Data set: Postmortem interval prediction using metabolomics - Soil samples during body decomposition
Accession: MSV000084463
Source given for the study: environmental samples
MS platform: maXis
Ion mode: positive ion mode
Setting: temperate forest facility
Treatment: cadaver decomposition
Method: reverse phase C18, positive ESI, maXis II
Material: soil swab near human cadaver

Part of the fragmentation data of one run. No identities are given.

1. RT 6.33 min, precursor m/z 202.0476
<peaks>
(106.0511;7)
(131.0949;15)
(145.1252;12)
(156.0401;12)
(185.0914;9)
(185.1248;9)
(187.1298;7)
(202.0497;100)
</peaks>

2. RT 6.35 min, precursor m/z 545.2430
<peaks>
(105.0337;15)
(149.0538;22)
(163.0763;100)
(164.0813;16)
(193.0829;13)
(221.1178;14)
(233.0738;9)
(233.1018;5)
(234.0856;4)
(249.1459;4)
(291.2280;5)
(307.1190;17)
(308.1107;6)
(321.1875;6)
(337.1090;31)
(365.1597;17)
(367.3318;5)
(529.3617;4)
(542.3132;5)
(542.3850;4)
</peaks>

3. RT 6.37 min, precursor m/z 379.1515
<peaks>
(97.0705;3)
(98.9830;2)
(99.0694;4)
(129.8988;3)
(134.0928;4)
(149.0833;1)
(155.0868;3)
(176.9957;2)
(177.0954;3)
(177.1692;2)
(184.0745;3)
(218.1633;4)
(231.1434;2)
(231.2184;3)
(243.1641;1)
(247.1724;3)
(256.1567;1)
(257.1178;2)
(261.1174;2)
(265.1862;2)
(269.1514;3)
(280.0394;5)
(287.1558;2)
(300.1905;2)
(319.2196;7)
(335.3161;4)
(341.2057;3)
(341.2798;2)
(348.2482;3)
(361.2579;3)
(363.2583;4)
(363.3110;2)
(377.2100;7)
(379.1487;100)
</peaks>

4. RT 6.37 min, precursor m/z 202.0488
<peaks>
(95.0844;14)
(117.0062;20)
(121.1081;20)
(183.1027;9)
(202.0477;100)
</peaks>

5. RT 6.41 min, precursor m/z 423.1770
<peaks>
(137.0842;3)
(153.0757;2)
(153.0936;2)
(157.0805;2)
(169.1252;2)
(173.0992;2)
(175.1504;2)
(180.9556;2)
(180.9943;2)
(183.1029;2)
(189.1308;2)
(217.2010;2)
(219.0024;2)
(219.1668;3)
(232.0565;2)
(237.1727;2)
(243.1121;2)
(262.1184;2)
(278.1145;2)
(301.1393;9)
(302.1085;3)
(302.1511;4)
(313.2542;2)
(319.2170;3)
(347.1490;2)
(350.1893;2)
(353.2724;3)
(371.1973;2)
(391.0364;2)
(407.3192;5)
(407.3689;2)
(415.6543;2)
(421.1545;3)
(421.2130;6)
(421.2857;5)
(423.1784;100)
</peaks>

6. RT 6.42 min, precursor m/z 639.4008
<peaks>
(133.0812;4)
(166.1227;4)
(184.0729;6)
(195.1070;3)
(245.2310;4)
(252.1793;3)
(265.1428;3)
(266.1134;3)
(271.1392;4)
(293.1905;4)
(295.1454;3)
(314.2914;3)
(319.2086;5)
(325.2163;4)
(337.0886;8)
(339.1467;3)
(341.1710;6)
(341.2032;4)
(341.2657;11)
(342.1864;4)
(353.2642;4)
(355.1238;4)
(361.2905;5)
(365.1367;16)
(366.1366;7)
(373.2532;4)
(381.1518;3)
(417.1949;3)
(428.3244;3)
(500.0227;3)
(597.4828;3)
(609.2557;3)
(636.3169;3)
(636.4412;6)
(637.4138;4)
(639.4079;100)
</peaks>

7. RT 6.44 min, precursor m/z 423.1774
<peaks>
(93.0737;3)
(105.0371;4)
(133.0746;3)
(163.0529;3)
(163.0754;3)
(180.9927;4)
(183.0902;3)
(189.1737;3)
(197.1243;3)
(203.1927;3)
(223.1077;3)
(255.2195;3)
(263.1461;3)
(263.2303;5)
(267.2205;4)
(268.2206;3)
(277.0736;3)
(279.1166;3)
(283.1634;3)
(301.1335;12)
(301.1702;3)
(302.1418;4)
(307.1952;3)
(309.1930;3)
(351.1643;5)
(360.2145;3)
(365.1332;3)
(371.2034;3)
(407.3228;4)
(408.3327;4)
(420.2794;3)
(421.2080;11)
(421.2327;7)
(421.2812;10)
(421.3811;4)
(423.1791;100)
</peaks>

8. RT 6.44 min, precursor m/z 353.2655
<peaks>
(91.0493;9)
(99.0821;12)
(102.0852;4)
(109.1015;6)
(114.0868;6)
(129.0204;5)
(133.0871;7)
(149.0600;6)
(172.1127;9)
(173.1309;6)
(185.1133;6)
(191.1460;5)
(194.2041;5)
(195.0906;6)
(219.1749;5)
(221.2015;5)
(227.1291;15)
(237.1074;6)
(243.2008;7)
(261.2230;9)
(279.2240;4)
(293.2074;9)
(299.2670;5)
(304.2603;6)
(307.2197;5)
(331.3042;5)
(332.2738;6)
(333.1057;5)
(333.2082;6)
(335.2605;5)
(335.2924;7)
(337.2423;7)
(351.0850;7)
(351.1798;5)
(351.2437;74)
(353.2622;100)
</peaks>

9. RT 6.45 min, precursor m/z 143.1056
<peaks>
(97.0990;11)
(98.1018;3)
(107.0814;14)
(108.0842;3)
(111.0412;3)
(125.0968;31)
(126.0936;6)
(143.1054;100)
</peaks>

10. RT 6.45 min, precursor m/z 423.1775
<peaks>
(85.1023;2)
(101.0591;1)
(109.0643;1)
(143.0715;1)
(147.1091;1)
(158.0668;1)
(167.1067;1)
(172.1003;1)
(177.1223;1)
(177.9678;1)
(179.8325;1)
(180.9932;1)
(188.0898;1)
(217.1579;1)
(239.1596;1)
(249.1226;1)
(253.2127;1)
(261.1134;1)
(281.1805;1)
(285.1514;1)
(289.1637;1)
(294.1355;1)
(301.1400;15)
(302.1477;3)
(306.0957;1)
(311.0786;1)
(353.1962;1)
(357.2421;1)
(407.2856;3)
(408.3165;1)
(420.2764;1)
(421.1571;2)
(421.2289;3)
(421.2849;8)
(421.3624;2)
(423.1733;100)
</peaks>

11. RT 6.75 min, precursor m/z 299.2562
<peaks>
(83.0888;28)
(93.0661;14)
(95.0851;47)
(97.0975;30)
(105.0724;19)
(109.0688;20)
(109.0981;41)
(119.0842;48)
(123.0772;17)
(123.1105;30)
(147.0930;14)
(147.1074;17)
(149.1234;15)
(155.1181;27)
(163.1416;17)
(165.1165;18)
(165.1483;19)
(169.1582;24)
(181.1597;33)
(183.1312;38)
(190.1644;14)
(199.1518;17)
(199.1774;19)
(208.1367;14)
(211.1673;37)
(224.2085;15)
(239.2026;19)
(245.2288;92)
(246.2288;25)
(253.2614;14)
(257.1418;20)
(263.2129;40)
(263.2411;100)
(264.2245;35)
(281.2423;44)
(282.2055;25)
</peaks>

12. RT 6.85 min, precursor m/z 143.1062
<peaks>
(97.1026;8)
(97.9627;10)
(107.0826;10)
(108.0695;9)
(125.0822;12)
(125.1018;21)
(126.1009;6)
(143.1098;100)
</peaks>

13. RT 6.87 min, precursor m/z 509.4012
<peaks>
(89.0636;12)
(105.0349;12)
(117.0879;10)
(121.1092;11)
(123.1215;18)
(133.0883;63)
(177.1070;44)
(211.0898;11)
(223.0812;10)
(233.1541;14)
(238.0968;15)
(271.2652;11)
(273.0713;12)
(277.1260;16)
(283.1663;18)
(298.1552;16)
(299.1382;12)
(309.1591;14)
(317.3079;13)
(323.1120;15)
(325.7746;13)
(327.1660;27)
(327.1989;86)
(337.0924;15)
(343.3274;14)
(442.3452;12)
(450.2592;12)
(451.2495;11)
(473.2188;16)
(475.3629;14)
(481.3344;15)
(490.3459;11)
(506.3295;18)
(507.3178;36)
(507.3691;15)
(509.3972;100)
</peaks>

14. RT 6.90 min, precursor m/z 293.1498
<peaks>
(91.0541;10)
(107.0760;16)
(108.0897;19)
(141.0864;5)
(143.0475;100)
(144.0304;10)
(144.0624;9)
(161.0270;8)
(161.0437;11)
(163.0960;12)
(181.1222;10)
(184.0803;9)
(185.0778;12)
(193.1468;15)
(199.1708;13)
(213.1824;12)
(239.1991;9)
(241.1933;7)
(257.1489;10)
(263.0962;88)
(264.0594;16)
(264.1093;14)
(274.1472;15)
(277.1972;16)
(291.0895;13)
(291.2291;16)
(293.1497;37)
</peaks>

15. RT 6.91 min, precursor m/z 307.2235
<peaks>
(107.0716;17)
(108.0597;9)
(117.0518;2)
(191.1347;5)
(205.1298;2)
(207.1144;4)
(237.1279;3)
(249.1915;6)
(262.0847;4)
(267.0617;4)
(277.2197;5)
(279.2393;4)
(289.2307;16)
(289.2623;19)
(290.2078;4)
(290.2762;11)
(300.1746;2)
(305.1566;5)
(307.2233;100)
</peaks>

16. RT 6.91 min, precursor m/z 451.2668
<peaks>
(105.0682;7)
(140.0710;6)
(143.0545;5)
(171.0890;5)
(181.1257;7)
(182.1044;5)
(183.1161;9)
(203.1724;6)
(231.1115;6)
(233.1496;5)
(237.1257;7)
(239.0834;6)
(240.1405;6)
(243.1136;8)
(244.1585;6)
(247.2042;6)
(253.1113;5)
(256.0965;6)
(271.1464;6)
(291.2492;7)
(293.2373;7)
(299.2461;6)
(311.1677;9)
(339.2108;5)
(365.2849;8)
(395.2029;5)
(405.3454;6)
(411.0912;6)
(416.3519;6)
(433.2734;5)
(435.3628;24)
(449.2379;14)
(449.2761;11)
(449.3037;15)
(449.3304;13)
(451.2628;100)
</peaks>

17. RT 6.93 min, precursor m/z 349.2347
<peaks>
(80.9503;3)
(98.1065;3)
(113.1278;3)
(123.1103;5)
(151.0792;10)
(151.0979;28)
(152.0406;3)
(153.0936;3)
(167.1264;3)
(175.1397;3)
(191.0638;3)
(191.1762;3)
(192.0790;4)
(205.1996;2)
(215.1839;3)
(260.0920;3)
(268.1772;3)
(271.2498;3)
(271.2747;4)
(289.2775;4)
(309.2255;3)
(321.1061;2)
(333.2129;2)
(333.2513;3)
(333.2989;42)
(334.3122;2)
(339.7838;3)
(347.1472;3)
(347.2590;24)
(349.2318;100)
</peaks>

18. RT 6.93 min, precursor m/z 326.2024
<peaks>
(93.0681;7)
(95.0858;17)
(111.1206;8)
(115.0160;8)
(119.0808;6)
(121.0961;7)
(123.1094;5)
(125.1326;6)
(127.0937;8)
(136.0793;5)
(141.1279;14)
(165.1037;5)
(167.1426;6)
(173.1113;5)
(178.9041;5)
(179.1411;9)
(186.2184;5)
(193.1321;5)
(237.1856;7)
(267.1985;6)
(269.1111;8)
(269.1446;11)
(271.2414;10)
(271.9714;5)
(277.1884;6)
(279.2358;6)
(291.2655;10)
(295.2273;17)
(296.2314;6)
(307.1840;7)
(307.2686;28)
(308.2400;11)
(308.2614;8)
(309.2414;20)
(309.2781;10)
(326.2045;100)
</peaks>

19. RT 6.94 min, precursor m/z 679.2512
<peaks>
(337.1033;70)
(338.1089;13)
(365.1342;100)
(366.1360;21)
(677.3831;5)
(677.4788;32)
</peaks>

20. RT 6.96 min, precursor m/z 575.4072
<peaks>
(123.0430;3)
(141.0945;2)
(149.0936;2)
(159.1210;2)
(163.1098;2)
(197.7659;2)
(233.0759;8)
(239.0207;2)
(261.1055;12)
(262.1072;3)
(267.1531;3)
(267.1813;2)
(279.2130;2)
(289.1469;2)
(294.1940;2)
(308.1412;2)
(313.1261;2)
(331.2320;3)
(333.2415;2)
(335.2537;2)
(337.1059;24)
(345.2287;2)
(349.1795;2)
(353.2323;2)
(364.1571;2)
(365.1369;14)
(366.1300;3)
(397.3477;8)
(398.3509;4)
(411.3586;3)
(441.2758;2)
(513.3961;2)
(523.1630;2)
(573.3392;5)
(573.4036;4)
(575.4142;100)
</peaks>

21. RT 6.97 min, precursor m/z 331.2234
<peaks>
(105.0289;1)
(111.1150;1)
(123.1194;2)
(125.0991;1)
(129.0878;1)
(145.0811;1)
(149.0606;16)
(151.0788;2)
(151.0975;5)
(163.1448;2)
(177.0805;2)
(189.1478;1)
(206.1539;1)
(207.1262;3)
(207.1719;1)
(213.1920;1)
(242.1529;2)
(245.2170;3)
(263.2262;2)
(264.2340;1)
(279.2108;1)
(283.2608;2)
(284.2613;1)
(293.2747;1)
(295.2115;1)
(295.2619;2)
(297.2716;1)
(311.2514;1)
(311.2890;1)
(312.2891;1)
(313.2696;2)
(314.2415;2)
(314.2760;1)
(315.1137;1)
(329.2799;1)
(331.2206;100)
</peaks>

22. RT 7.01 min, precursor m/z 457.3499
<peaks>
(89.0603;3)
(95.0875;5)
(110.1104;3)
(135.1056;3)
(141.1318;3)
(159.1161;4)
(161.1386;3)
(175.1471;3)
(177.1650;3)
(179.0725;3)
(183.0697;3)
(187.1363;5)
(191.1502;5)
(191.1786;4)
(202.1665;3)
(205.1624;9)
(206.1661;3)
(215.1904;3)
(217.1989;3)
(219.1693;3)
(231.1449;4)
(232.1794;3)
(233.1947;4)
(247.1638;3)
(267.1491;3)
(298.2265;3)
(325.2473;4)
(411.3167;3)
(411.3466;3)
(419.3315;4)
(421.3404;4)
(437.3383;11)
(455.2525;5)
(455.2822;6)
(455.3524;44)
(457.3479;100)
</peaks>

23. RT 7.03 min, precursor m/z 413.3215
<peaks>
(95.0360;2)
(125.1034;5)
(137.0954;3)
(139.1441;3)
(161.1374;3)
(163.1140;3)
(177.1084;3)
(193.2033;2)
(197.1361;4)
(201.1637;2)
(203.1546;3)
(206.1716;5)
(211.1009;3)
(227.2428;3)
(239.1263;2)
(269.2419;2)
(273.2202;2)
(283.2349;2)
(297.2481;2)
(325.2807;2)
(329.1587;2)
(337.1434;2)
(349.2882;4)
(369.3167;2)
(393.2791;2)
(394.1569;3)
(394.3462;2)
(395.1905;3)
(395.3176;2)
(395.3702;5)
(397.2252;3)
(397.3096;3)
(411.2025;3)
(411.2954;3)
(411.3606;8)
(413.3215;100)
</peaks>

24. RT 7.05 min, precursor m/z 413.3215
<peaks>
(111.0474;6)
(111.1170;4)
(119.0836;2)
(135.1195;4)
(145.1068;4)
(146.1224;5)
(149.0950;3)
(161.0694;4)
(161.1273;4)
(165.1631;3)
(167.0935;2)
(171.0994;3)
(177.1052;2)
(219.1770;2)
(222.1960;2)
(237.1173;3)
(251.0647;2)
(254.1948;3)
(260.1139;2)
(268.1915;2)
(269.1514;3)
(275.2556;4)
(280.1845;2)
(301.2570;2)
(335.2455;2)
(353.2920;4)
(375.3186;2)
(394.3297;3)
(395.1884;2)
(395.3639;3)
(398.3132;4)
(408.8219;2)
(410.1775;2)
(411.2570;7)
(411.3380;10)
(413.3218;100)
</peaks>

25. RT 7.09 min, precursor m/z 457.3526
<peaks>
(95.0615;2)
(105.0672;2)
(109.0965;2)
(129.0967;2)
(173.1380;2)
(179.1097;3)
(186.1302;2)
(187.1387;2)
(189.1622;3)
(191.1102;2)
(198.1282;2)
(205.1584;3)
(207.1697;2)
(215.1364;2)
(215.1672;2)
(217.1252;2)
(217.1547;2)
(221.1529;2)
(231.1780;3)
(249.1838;2)
(279.1401;2)
(285.2164;2)
(294.1760;2)
(339.2260;2)
(401.3047;2)
(421.2618;2)
(421.3581;2)
(437.3027;2)
(437.3325;3)
(439.3269;3)
(439.3618;3)
(441.3286;2)
(441.3740;2)
(455.2879;4)
(455.3493;16)
(457.3486;100)
</peaks>

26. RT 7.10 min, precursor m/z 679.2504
<peaks>
(337.1043;50)
(338.1151;7)
(365.1355;100)
(366.1408;25)
(677.4854;18)
</peaks>

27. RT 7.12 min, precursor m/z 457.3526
<peaks>
(109.0659;2)
(109.1002;2)
(153.0883;2)
(159.1193;2)
(175.1184;2)
(177.1362;4)
(187.1508;3)
(191.1783;2)
(199.1449;2)
(203.1817;3)
(205.1563;2)
(218.0923;2)
(219.1798;4)
(234.1451;2)
(243.2113;3)
(245.2286;6)
(263.1248;2)
(269.2162;2)
(283.2390;2)
(316.2735;2)
(325.2929;8)
(326.1800;2)
(326.2867;2)
(361.2092;2)
(369.2618;2)
(409.3472;2)
(411.3266;4)
(411.3649;6)
(413.3821;2)
(421.3425;2)
(437.3392;4)
(439.3285;3)
(454.3222;2)
(455.2453;2)
(455.3475;10)
(457.3488;100)
</peaks>

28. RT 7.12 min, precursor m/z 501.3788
<peaks>
(91.0588;4)
(96.0773;3)
(126.0948;3)
(131.0864;4)
(137.0928;3)
(162.1203;4)
(167.1058;3)
(171.1055;5)
(177.1060;5)
(179.7798;3)
(183.1076;4)
(189.0905;3)
(193.1661;4)
(195.1744;3)
(271.0803;4)
(294.1813;4)
(299.1992;4)
(305.1021;3)
(317.1963;3)
(337.0397;3)
(337.0942;3)
(365.1263;3)
(367.1281;4)
(377.2847;3)
(427.3707;3)
(458.1840;4)
(458.3494;3)
(481.4194;3)
(482.3416;4)
(482.3773;3)
(483.3864;3)
(498.3373;3)
(499.3224;7)
(499.3632;6)
(499.3975;4)
(501.3737;100)
</peaks>

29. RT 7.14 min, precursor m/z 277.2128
<peaks>
(97.1221;3)
(123.1215;10)
(173.1062;8)
(222.1451;9)
(223.1611;11)
(233.1337;8)
(243.2126;12)
(277.2120;100)
</peaks>

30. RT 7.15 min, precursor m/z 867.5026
<peaks>
(87.0836;7)
(97.0660;8)
(147.0691;6)
(173.1531;39)
(229.1429;67)
(230.1463;9)
(261.1333;6)
(269.2204;6)
(279.1460;20)
(339.1960;6)
(343.1605;7)
(343.2157;30)
(344.2120;9)
(375.1933;13)
(393.2127;7)
(445.2409;6)
(471.2383;8)
(489.2715;22)
(490.2752;12)
(508.2687;7)
(603.3387;14)
(621.3544;9)
(717.3134;9)
(717.3926;16)
(718.4227;8)
(735.3649;6)
(735.4130;13)
(831.3066;7)
(831.3743;17)
(831.4740;100)
(832.4254;19)
(832.4828;34)
(833.4620;15)
(833.5143;6)
(849.4891;11)
(867.4950;6)
</peaks>

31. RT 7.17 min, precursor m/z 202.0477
<peaks>
(87.0330;7)
(121.1053;5)
(135.0130;9)
(183.1422;13)
(187.1087;11)
(202.0490;100)
</peaks>

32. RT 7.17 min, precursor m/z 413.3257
<peaks>
(91.0543;3)
(97.0888;4)
(100.0888;4)
(123.0212;4)
(127.0753;5)
(133.1004;3)
(139.1142;5)
(163.1450;3)
(165.0413;3)
(173.1233;4)
(175.1401;3)
(203.1804;4)
(221.1412;3)
(226.1382;3)
(239.1295;3)
(251.1201;2)
(261.1454;4)
(271.1466;6)
(277.2079;4)
(281.1338;3)
(281.1837;6)
(287.1514;2)
(300.2931;2)
(312.2270;4)
(342.1809;3)
(355.2520;3)
(373.2554;3)
(379.2995;4)
(393.3593;2)
(394.3358;2)
(396.3659;4)
(397.3560;4)
(411.2998;4)
(411.3311;6)
(411.3692;15)
(413.3216;100)
</peaks>

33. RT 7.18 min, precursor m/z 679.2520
<peaks>
(337.1046;58)
(338.1067;11)
(365.0599;7)
(365.1346;100)
(366.1359;27)
(677.4763;26)
</peaks>

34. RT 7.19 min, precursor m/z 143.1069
<peaks>
(85.0641;35)
(97.0829;21)
(97.1078;21)
(106.0371;21)
(125.0970;67)
(126.1015;18)
(138.8172;6)
(143.1043;100)
</peaks>

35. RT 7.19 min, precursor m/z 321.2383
<peaks>
(89.0249;5)
(107.0609;5)
(145.0871;4)
(160.1063;5)
(180.0923;4)
(201.1491;9)
(209.0746;5)
(215.9710;3)
(249.1527;4)
(274.1839;4)
(288.1353;4)
(291.2371;4)
(303.1628;4)
(303.2137;9)
(303.3015;4)
(319.1891;2)
(319.2230;5)
(321.2383;100)
</peaks>

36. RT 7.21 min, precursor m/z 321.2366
<peaks>
(107.0632;7)
(109.1028;8)
(145.1003;14)
(151.0670;7)
(169.0872;6)
(173.0351;5)
(190.1454;8)
(201.1436;9)
(219.1746;7)
(233.1579;6)
(291.2043;5)
(301.8815;3)
(303.2659;2)
(303.2976;5)
(304.2175;6)
(304.2975;6)
(319.1324;7)
(319.1641;6)
(319.2313;7)
(321.2372;100)
</peaks>

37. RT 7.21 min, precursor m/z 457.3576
<peaks>
(124.0795;34)
(161.0648;27)
(169.0751;28)
(176.1044;31)
(177.1360;26)
(177.1611;43)
(179.1751;27)
(187.1246;41)
(197.0053;45)
(197.1340;38)
(203.1709;27)
(207.1668;36)
(219.1980;31)
(227.1481;27)
(231.1407;27)
(235.1266;35)
(245.1606;31)
(271.0752;58)
(271.1476;59)
(291.1057;28)
(315.2276;97)
(327.1359;72)
(333.2319;86)
(333.2692;29)
(357.2756;26)
(383.2538;34)
(396.3758;27)
(399.1908;26)
(409.2628;30)
(411.3614;62)
(412.3120;39)
(412.3482;38)
(437.3550;36)
(438.3333;39)
(439.3400;95)
(455.3410;100)
</peaks>

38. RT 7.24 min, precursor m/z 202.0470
<peaks>
(87.0322;5)
(90.9776;12)
(159.1115;7)
(186.1022;6)
(202.0464;100)
</peaks>

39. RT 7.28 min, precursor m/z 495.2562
<peaks>
(97.1016;3)
(109.0893;3)
(123.0744;3)
(125.0577;3)
(127.1451;2)
(183.0943;2)
(207.0552;2)
(209.1382;3)
(225.2232;2)
(231.1165;2)
(235.1685;2)
(239.1391;4)
(242.1701;2)
(248.1856;3)
(255.2288;2)
(261.1784;2)
(280.1989;2)
(302.1482;3)
(322.1657;2)
(329.2967;4)
(333.2204;6)
(333.2491;4)
(382.9666;2)
(383.0839;3)
(383.1278;6)
(384.1379;2)
(439.1880;7)
(440.1937;3)
(441.1414;2)
(454.3631;4)
(476.3032;2)
(479.3534;3)
(479.3954;9)
(480.3981;4)
(493.3331;8)
(495.2552;100)
</peaks>

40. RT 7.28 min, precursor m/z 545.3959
<peaks>
(91.0520;2)
(127.1113;1)
(165.0870;1)
(181.0881;1)
(185.1164;1)
(203.0260;1)
(212.9775;1)
(213.0540;1)
(233.0193;1)
(233.0804;20)
(234.0841;5)
(245.2231;2)
(322.1831;2)
(323.2575;1)
(333.1628;3)
(333.2048;5)
(333.2407;15)
(334.1815;1)
(334.2393;4)
(337.1011;6)
(338.0946;1)
(365.2776;1)
(373.2193;1)
(377.2248;1)
(405.2461;1)
(417.3537;2)
(419.0736;1)
(487.2214;1)
(499.3994;1)
(525.3334;1)
(527.3120;2)
(542.1625;1)
(542.3004;1)
(542.3694;1)
(543.3196;4)
(545.3981;100)
</peaks>
